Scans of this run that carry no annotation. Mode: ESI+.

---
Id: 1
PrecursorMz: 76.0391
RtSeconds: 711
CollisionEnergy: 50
mz: [76.039,62.511,51.783]
y: [999,583,596]

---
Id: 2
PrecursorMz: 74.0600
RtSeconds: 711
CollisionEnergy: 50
mz: [74.060,46.065]
y: [75,999]

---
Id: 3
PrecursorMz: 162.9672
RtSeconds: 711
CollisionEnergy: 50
mz: [120.301,92.732,81.877,52.197]
y: [851,972,999,873]

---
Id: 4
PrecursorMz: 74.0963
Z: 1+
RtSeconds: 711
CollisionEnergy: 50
mz: [74.096,46.065]
y: [999,110]

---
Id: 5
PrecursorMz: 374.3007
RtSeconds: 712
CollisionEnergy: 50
mz: [241.638,121.051,75.877,54.068]
y: [893,859,999,875]

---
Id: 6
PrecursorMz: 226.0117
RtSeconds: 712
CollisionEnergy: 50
mz: [217.903,188.300,184.243,103.031,72.258,60.837,59.675,53.596]
y: [910,922,912,927,844,849,859,999]

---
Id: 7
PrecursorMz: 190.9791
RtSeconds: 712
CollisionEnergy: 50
mz: [151.816,118.249,110.098,100.848,78.513,43.815,43.213]
y: [999,799,897,846,916,800,818]

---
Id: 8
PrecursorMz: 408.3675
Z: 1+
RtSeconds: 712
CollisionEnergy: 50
mz: [279.275,224.427,150.249,90.490,87.396,81.356,63.429,50.880]
y: [999,953,946,899,913,968,905,920]

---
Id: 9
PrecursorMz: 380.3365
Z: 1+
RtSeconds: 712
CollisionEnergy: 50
mz: [193.189,104.729,102.805,61.145,51.995]
y: [953,917,999,882,929]

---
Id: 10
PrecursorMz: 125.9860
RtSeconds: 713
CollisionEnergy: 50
mz: [101.738,84.960,43.822,43.698,40.730]
y: [611,999,642,617,694]

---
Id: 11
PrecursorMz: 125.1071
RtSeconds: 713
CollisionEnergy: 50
mz: [125.107,123.009,48.531]
y: [999,166,147]

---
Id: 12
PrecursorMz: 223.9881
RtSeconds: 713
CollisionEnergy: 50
mz: [183.178,167.698]
y: [999,912]

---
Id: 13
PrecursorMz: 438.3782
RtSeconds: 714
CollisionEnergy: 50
mz: [429.722,94.476,82.511,57.180,52.892]
y: [824,740,999,816,763]

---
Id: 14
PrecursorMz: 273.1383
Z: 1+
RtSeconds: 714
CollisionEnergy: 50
mz: [180.081,154.001,100.961,97.988,93.872,50.078]
y: [999,928,732,825,951,956]

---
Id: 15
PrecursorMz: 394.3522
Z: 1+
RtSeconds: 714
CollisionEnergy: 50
mz: [125.031,98.061,96.763,94.597,71.720,59.166]
y: [978,940,842,996,905,999]

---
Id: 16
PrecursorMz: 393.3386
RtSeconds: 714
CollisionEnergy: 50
mz: [322.253,250.163,240.965,71.049]
y: [999,316,253,240]

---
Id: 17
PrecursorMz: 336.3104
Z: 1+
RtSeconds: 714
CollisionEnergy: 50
mz: [294.097,232.179,219.812,84.101]
y: [999,953,959,882]

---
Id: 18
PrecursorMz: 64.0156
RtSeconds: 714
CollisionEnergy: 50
mz: [61.818,51.976]
y: [999,968]

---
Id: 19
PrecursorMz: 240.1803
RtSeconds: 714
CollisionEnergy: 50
mz: [176.798,132.280,91.789,87.220,67.646,50.272]
y: [880,959,999,890,877,813]

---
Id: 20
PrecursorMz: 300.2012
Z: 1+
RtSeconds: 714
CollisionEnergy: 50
mz: [137.050,130.704,120.333,78.073,70.705,55.545]
y: [876,999,952,855,872,898]

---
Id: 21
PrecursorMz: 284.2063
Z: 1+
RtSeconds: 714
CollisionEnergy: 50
mz: [207.110,94.560,90.156,76.991,74.842]
y: [829,894,999,831,962]

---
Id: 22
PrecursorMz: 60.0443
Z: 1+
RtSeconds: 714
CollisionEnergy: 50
mz: [60.044,43.018,42.034]
y: [999,393,28]

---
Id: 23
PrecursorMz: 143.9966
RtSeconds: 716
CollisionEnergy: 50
mz: [90.235,80.497,72.081,62.500,58.570]
y: [254,278,999,255,225]

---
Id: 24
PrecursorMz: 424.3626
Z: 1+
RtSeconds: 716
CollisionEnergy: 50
mz: [171.145,136.051,89.060,63.031]
y: [775,779,999,728]

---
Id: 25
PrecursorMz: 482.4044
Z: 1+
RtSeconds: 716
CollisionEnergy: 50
mz: [310.523,301.795,295.478,120.450,117.595,89.060,88.568,70.490,56.063]
y: [719,717,853,730,771,999,905,643,786]

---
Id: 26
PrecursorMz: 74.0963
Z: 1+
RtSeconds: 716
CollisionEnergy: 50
mz: [74.096,46.065]
y: [999,109]

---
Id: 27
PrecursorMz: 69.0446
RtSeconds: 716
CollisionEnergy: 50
mz: [69.045,41.094]
y: [999,92]

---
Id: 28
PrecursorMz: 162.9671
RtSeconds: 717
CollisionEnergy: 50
mz: [120.658,104.980,104.726,79.646,73.443,69.461,55.167,44.109]
y: [821,665,730,719,999,746,691,807]

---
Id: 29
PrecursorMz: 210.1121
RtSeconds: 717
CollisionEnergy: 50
mz: [193.135,116.775,95.601,54.045]
y: [936,957,810,999]

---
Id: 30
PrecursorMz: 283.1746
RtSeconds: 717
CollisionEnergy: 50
mz: [168.625,163.250,159.755,102.757,97.838,87.272,86.251,59.313]
y: [834,975,809,905,838,916,999,989]

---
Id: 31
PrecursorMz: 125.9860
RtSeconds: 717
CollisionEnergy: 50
mz: [120.787,104.685,94.403,93.969,84.960,52.802]
y: [678,657,642,640,999,605]

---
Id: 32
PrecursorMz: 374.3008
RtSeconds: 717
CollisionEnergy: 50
mz: [192.361,165.035,76.491,62.457,54.955,54.618]
y: [912,999,924,864,824,926]

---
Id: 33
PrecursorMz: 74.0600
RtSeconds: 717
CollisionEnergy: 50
mz: [74.060,46.065]
y: [64,999]

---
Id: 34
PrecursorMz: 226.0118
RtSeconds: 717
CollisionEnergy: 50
mz: [136.535,130.524,118.748,79.957,73.372]
y: [790,910,931,911,999]

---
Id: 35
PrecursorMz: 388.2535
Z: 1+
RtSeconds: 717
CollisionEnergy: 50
mz: [281.240,161.157,138.336]
y: [999,885,955]

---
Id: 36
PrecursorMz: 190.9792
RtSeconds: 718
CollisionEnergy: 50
mz: [167.437,77.081,65.850,55.667,48.659,46.350,46.148]
y: [920,879,911,980,999,904,992]

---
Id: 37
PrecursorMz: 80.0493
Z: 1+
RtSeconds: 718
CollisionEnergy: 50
mz: [80.050,57.082]
y: [999,275]

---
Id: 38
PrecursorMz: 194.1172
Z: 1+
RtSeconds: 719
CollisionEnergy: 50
mz: [194.117,135.044,107.049,58.065]
y: [729,999,212,345]

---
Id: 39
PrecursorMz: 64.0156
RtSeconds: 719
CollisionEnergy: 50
mz: [61.501,56.637,54.146,52.787,51.709,51.618,51.157,50.334,50.210,49.637,48.084,47.470,46.169,44.297,43.158,41.345]
y: [798,999,912,997,892,826,913,817,833,979,912,810,961,814,851,927]

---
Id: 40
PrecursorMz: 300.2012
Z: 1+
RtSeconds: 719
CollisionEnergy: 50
mz: [296.159,232.571,165.487,95.120,93.811,89.060,54.269]
y: [945,968,901,983,833,999,885]

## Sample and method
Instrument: Thermo Orbitrap Exploris 240
Run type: blank
Study: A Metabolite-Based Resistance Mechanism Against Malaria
